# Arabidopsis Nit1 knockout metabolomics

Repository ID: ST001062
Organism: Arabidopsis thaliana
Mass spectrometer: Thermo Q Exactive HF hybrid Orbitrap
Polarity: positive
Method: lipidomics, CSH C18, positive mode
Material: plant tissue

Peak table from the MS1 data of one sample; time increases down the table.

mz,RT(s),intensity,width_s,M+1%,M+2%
664.6037,406,8.3e5,3,56,-
869.5590,406,4.6e6,4,62,-
907.5957,406,2.4e6,4,75,21
591.4968,406,2.4e6,3,37,8
586.5416,406,2.3e6,3,29,-
551.5038,406,1.4e6,2,33,-
686.6460,406,7.0e5,4,46,-
751.6395,409,1.9e6,3,63,12
791.6322,409,1.5e6,3,47,16
350.2546,409,9.3e5,62,22,-
646.5777,409,6.4e5,4,-,-
436.3426,409,6.2e5,8,30,-
829.6566,409,6.0e5,3,-,-
617.6031,409,5.5e5,4,41,-
830.6620,409,5.1e5,3,30,-
629.5508,409,5.0e5,4,40,-
748.6614,410,4.2e6,3,53,18
617.5127,410,4.1e6,3,43,13
758.2231,410,3.6e6,3,73,63
693.5656,410,2.7e6,3,44,10
786.6765,410,1.9e6,3,53,18
753.6163,410,1.8e6,3,44,10
688.6100,410,1.1e6,5,49,11
800.6559,410,1.0e6,4,53,24
869.6831,410,1.0e6,4,-,-
789.6168,410,7.6e5,6,62,-
552.4332,410,7.6e5,4,-,-
577.5199,410,6.2e5,3,51,-
767.6343,410,5.6e5,4,49,24
769.4873,410,5.1e5,7,-,-
894.6204,410,1.9e6,6,60,19
1049.7137,410,8.9e5,4,52,-
750.6275,410,7.4e5,4,-,-
785.6650,410,7.2e5,5,-,-
550.6296,411,5.8e5,5,44,-
163.1330,411,1.8e6,79,-,-
214.0803,411,1.6e6,18,-,-
159.0305,411,9.3e5,30,-,-
916.6025,411,5.0e5,8,90,-
141.0006,412,4.3e6,28,-,-
214.1021,412,1.5e6,28,-,-
191.1070,412,1.4e6,3,16,-
842.6650,413,2.2e6,4,50,-
664.6252,413,2.6e6,3,39,10
1023.6977,413,2.6e6,3,56,22
424.7941,413,2.4e6,6,-,-
686.6076,413,1.2e6,3,38,-
1018.7422,413,8.2e5,3,70,18
188.0551,413,6.4e5,60,-,-
808.5499,413,5.2e5,5,-,-
732.6669,413,4.2e6,4,50,16
737.6224,413,2.0e6,4,54,17
679.6193,413,1.4e6,4,56,-
714.6565,413,1.3e6,4,52,21
638.6093,414,2.1e6,4,42,10
617.6030,414,1.6e6,4,43,10
848.5815,414,1.2e6,5,56,-
660.5915,414,1.0e6,4,41,7
425.2958,414,1.1e6,7,-,-
675.6066,415,6.2e5,4,-,-
857.6281,416,1.2e6,3,62,26
656.6198,416,1.1e6,3,44,-
682.6359,416,1.0e6,3,43,-
678.6031,416,7.2e5,3,-,-
704.6177,416,6.3e5,3,42,-
850.6755,417,1.5e6,4,56,77
828.6936,417,1.3e6,3,49,15
668.6198,417,8.5e5,4,50,-
568.5102,417,5.3e5,3,50,-
324.2173,417,1.8e6,61,-,-
690.6022,417,5.0e5,4,-,-
247.1668,417,5.6e5,61,-,-
887.5693,418,7.8e5,4,68,27
411.7862,418,7.0e5,5,48,-
413.2667,418,1.4e6,21,27,-
901.5490,418,1.3e6,4,68,32
163.1331,419,1.7e6,11,-,-
664.5877,420,2.1e6,3,45,-
669.5433,420,1.8e6,3,43,13
648.5361,421,1.4e6,4,43,13
870.5983,421,5.3e5,3,-,-
826.6334,422,5.1e6,4,53,17
848.6169,422,1.4e6,3,43,-
494.5301,422,1.4e6,3,39,-
906.7015,422,6.6e5,3,64,-
821.6801,423,2.9e6,6,54,15
822.5999,423,2.5e6,4,56,14
844.5812,423,7.6e5,5,-,-
209.0811,423,6.8e5,7,-,-
191.0706,423,6.6e5,2,-,-
882.6438,423,6.4e5,4,66,24
880.6858,424,1.9e6,4,48,13
1049.7127,424,1.8e6,4,57,-
868.6810,424,1.8e6,4,57,21
806.5349,424,1.3e6,5,51,-
858.7042,424,1.5e6,4,53,16
1044.7570,424,5.0e5,3,78,14
679.6187,425,1.8e6,4,57,12
737.6221,425,1.3e6,4,49,12
732.6661,425,5.9e5,7,43,-
